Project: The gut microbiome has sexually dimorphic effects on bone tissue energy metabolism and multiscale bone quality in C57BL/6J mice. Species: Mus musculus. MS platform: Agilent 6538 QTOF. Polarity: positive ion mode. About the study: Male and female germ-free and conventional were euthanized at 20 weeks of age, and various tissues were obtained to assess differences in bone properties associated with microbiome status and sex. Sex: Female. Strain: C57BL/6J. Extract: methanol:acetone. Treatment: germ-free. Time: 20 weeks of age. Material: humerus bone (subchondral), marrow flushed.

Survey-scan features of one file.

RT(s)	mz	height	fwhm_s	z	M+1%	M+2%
383	526.306	4.0e3	22	-	-	-
384	113.935	5.5e3	18	-	-	-
384	175.118	2.3e3	16	-	-	-
386	166.128	5.8e3	41	-	-	-
386	102.088	2.7e3	11	-	-	-
386	174.143	1.9e3	14	-	-	-
387	123.154	2.5e3	25	-	-	-
387	130.155	2.0e3	14	-	-	-
387	124.458	1.4e3	11	-	-	-
390	557.825	5.9e3	7	2	61	-
390	568.289	4.7e3	5	-	-	-
391	124.443	1.4e3	5	-	-	-
392	116.970	2.9e3	136	-	-	-
392	305.154	2.7e3	8	-	-	-
394	398.332	6.4e3	7	-	-	-
395	399.339	5.0e3	7	-	-	-
395	801.674	4.9e3	8	-	-	-
396	433.294	6.5e3	7	2	65	-
396	385.328	5.6e3	10	-	-	-
396	785.646	3.9e3	5	-	-	-
396	125.964	2.8e3	16	-	-	-
398	102.053	5.0e3	35	-	-	-
398	422.296	2.8e3	5	-	-	-
399	149.021	4.8e3	22	-	-	-
401	357.294	4.8e3	5	-	-	-
401	131.959	3.4e3	25	-	-	-
401	166.047	2.2e3	14	-	-	-
401	139.984	2.1e3	37	-	-	-
402	217.097	5.5e3	27	-	-	-
402	126.089	2.2e3	25	-	-	-
403	701.551	5.9e3	5	-	-	-
403	113.935	5.9e3	15	-	-	-
403	399.756	4.7e3	10	-	-	-
403	579.838	4.6e3	7	-	-	-
403	400.758	4.4e3	8	-	-	-
403	363.268	3.6e3	5	-	-	-
403	124.994	2.1e3	11	-	-	-
403	226.158	1.9e3	11	-	-	-
405	110.067	2.7e3	14	-	-	-
406	126.997	3.5e3	54	-	-	-
406	758.560	1.5e3	5	-	-	-
407	276.094	5.7e3	5	-	-	-
407	141.953	5.6e3	34	-	-	-
407	110.005	5.0e3	61	-	-	-
407	580.348	3.2e3	5	-	-	-
407	331.996	2.5e3	7	-	-	-
407	123.154	2.2e3	12	-	-	-
410	203.145	2.6e3	27	-	-	-
410	627.526	2.2e3	7	-	-	-
410	111.962	2.0e3	16	-	-	-
413	480.338	6.8e3	7	-	-	-
413	128.960	5.0e3	143	-	-	-
413	139.117	2.8e3	79	-	-	-
414	116.947	3.8e3	91	-	-	-
416	601.850	4.9e3	8	-	-	-
416	120.078	3.8e3	45	-	-	-
416	121.086	2.7e3	90	-	-	-
416	125.964	2.2e3	31	-	-	-
417	198.125	2.3e3	11	-	-	-
418	240.095	5.4e3	10	-	-	-
418	608.317	4.3e3	5	-	-	-
418	116.069	2.8e3	63	-	-	-
420	280.649	6.6e3	7	-	-	-
420	111.510	6.1e3	14	-	-	-
420	141.933	3.9e3	86	-	-	-
421	542.311	6.6e3	8	-	-	-
421	316.021	3.3e3	15	-	-	-
421	295.188	3.1e3	12	-	-	-
421	279.642	2.9e3	5	-	-	-
422	314.027	6.1e3	8	-	-	-
422	534.291	5.5e3	5	-	-	-
422	120.964	5.1e3	22	-	-	-
422	220.860	4.1e3	18	-	-	-
422	239.234	3.9e3	7	-	-	-
422	459.241	3.8e3	5	-	-	-
422	478.320	3.7e3	5	-	-	-
422	317.606	3.3e3	5	-	-	-
422	160.947	3.2e3	97	-	-	-
422	112.987	3.1e3	16	-	-	-
422	237.987	3.0e3	8	-	-	-
422	162.943	2.2e3	12	-	-	-
424	494.319	3.6e3	7	-	-	-
424	226.152	2.2e3	11	-	-	-
426	102.088	4.1e3	41	-	-	-
426	220.932	2.6e3	8	-	-	-
428	273.661	6.0e3	5	-	-	-
428	217.103	5.7e3	23	-	-	-
428	623.864	4.4e3	8	-	-	-
428	530.351	4.0e3	5	-	-	-
428	425.224	3.6e3	5	-	-	-
431	133.964	3.1e3	69	-	-	-
431	124.191	2.0e3	23	-	-	-
432	198.121	2.9e3	56	-	-	-
432	167.152	2.6e3	27	-	-	-
432	174.143	2.6e3	20	-	-	-
433	236.076	2.2e3	19	-	-	-
433	102.937	2.1e3	7	-	-	-
433	112.976	1.9e3	16	-	-	-
433	127.971	1.6e3	16	-	-	-
435	220.100	5.9e3	33	-	-	-
435	220.854	4.4e3	22	-	-	-
435	197.891	2.8e3	19	-	-	-
435	154.129	2.5e3	15	-	-	-
435	146.064	2.4e3	18	-	-	-
435	102.053	2.4e3	20	-	-	-
436	109.987	2.7e3	215	-	-	-
437	143.995	6.8e3	83	-	-	-
437	178.884	3.8e3	63	-	-	-
437	334.847	2.0e3	10	-	-	-
439	221.874	3.0e3	63	-	-	-
440	439.900	5.9e3	8	-	-	-
440	645.875	3.7e3	8	-	-	-
440	120.078	2.8e3	48	-	-	-
440	162.939	2.2e3	27	-	-	-
441	115.960	6.6e3	75	-	-	-
441	206.885	3.0e3	19	-	-	-
441	222.854	2.5e3	16	-	-	-
441	282.902	1.6e3	8	-	-	-
443	125.984	3.8e3	101	-	-	-
443	197.886	2.7e3	18	-	-	-
443	272.873	2.6e3	69	-	-	-
443	292.875	2.4e3	18	-	-	-
444	102.937	2.6e3	148	-	-	-
445	140.915	4.7e3	69	-	-	-
445	335.860	1.8e3	15	-	-	-
447	318.871	4.0e3	52	-	-	-
447	149.935	2.6e3	57	-	-	-
447	236.830	1.5e3	11	-	-	-
448	124.152	6.5e3	161	-	-	-
448	220.860	4.0e3	18	-	-	-
448	308.841	1.8e3	35	-	-	-
450	113.939	4.6e3	10	-	-	-
450	130.998	2.4e3	76	-	-	-
450	123.054	1.9e3	22	-	-	-
450	184.883	1.9e3	11	-	-	-
450	125.964	1.8e3	12	-	-	-
450	124.241	1.5e3	18	-	-	-
450	114.936	1.4e3	10	-	-	-
451	670.365	6.3e3	10	2	66	-
451	205.905	5.1e3	117	-	-	-
451	667.891	3.9e3	7	-	-	-
451	111.965	2.0e3	119	-	-	-
451	222.854	1.7e3	19	-	-	-
452	142.974	5.2e3	147	-	-	-
452	256.902	3.0e3	97	-	-	-
452	324.886	1.9e3	23	-	-	-
454	226.152	2.6e3	54	-	-	-
454	288.918	2.5e3	168	-	-	-
455	144.923	3.0e3	38	-	-	-
455	125.960	2.5e3	29	-	-	-
455	126.089	2.1e3	48	-	-	-
456	118.919	6.9e3	20	-	-	-
456	115.956	6.5e3	30	-	-	-
456	166.128	3.4e3	7	-	-	-
458	266.874	1.8e3	11	-	-	-
458	124.349	1.4e3	16	-	-	-
459	197.891	2.9e3	15	-	-	-
459	147.108	2.5e3	34	-	-	-
460	139.100	3.7e3	8	-	-	-
460	292.875	2.4e3	26	-	-	-
460	124.311	1.4e3	11	-	-	-
460	124.322	1.2e3	10	-	-	-
462	282.902	1.9e3	18	-	-	-
463	231.905	6.8e3	120	-	-	-
463	141.953	6.5e3	121	-	-	-
463	692.378	5.5e3	8	2	75	-
463	130.084	4.1e3	48	-	-	-
463	220.932	2.0e3	40	-	-	-
465	469.244	4.8e3	10	-	-	-
465	109.073	2.8e3	59	-	-	-
465	159.965	2.0e3	75	-	-	-
466	156.074	5.7e3	52	-	-	-
466	201.883	3.6e3	52	-	-	-
466	158.946	1.8e3	15	-	-	-
466	182.958	1.7e3	25	-	-	-
466	126.997	1.7e3	8	-	-	-
466	158.959	1.5e3	10	-	-	-
467	220.854	3.5e3	15	-	-	-
469	115.960	5.5e3	12	-	-	-
469	232.886	2.9e3	52	-	-	-
470	124.237	1.6e3	33	-	-	-
473	714.394	3.8e3	7	-	-	-
473	144.923	2.5e3	45	-	-	-
473	295.188	1.9e3	71	-	-	-
474	166.128	3.3e3	49	-	-	-
474	197.891	2.6e3	54	-	-	-
474	222.854	1.7e3	30	-	-	-
474	167.152	1.7e3	27	-	-	-
477	217.103	5.3e3	12	-	-	-
478	118.915	6.4e3	16	-	-	-
478	110.974	1.6e3	8	-	-	-
478	238.997	1.5e3	12	-	-	-
478	124.260	1.3e3	12	-	-	-
480	413.261	1.6e3	12	-	-	-
480	122.141	1.5e3	18	-	-	-
481	246.857	3.0e3	119	-	-	-
481	138.961	1.9e3	15	-	-	-
482	113.939	3.8e3	26	-	-	-
482	220.860	3.4e3	45	-	-	-
482	174.143	2.4e3	61	-	-	-
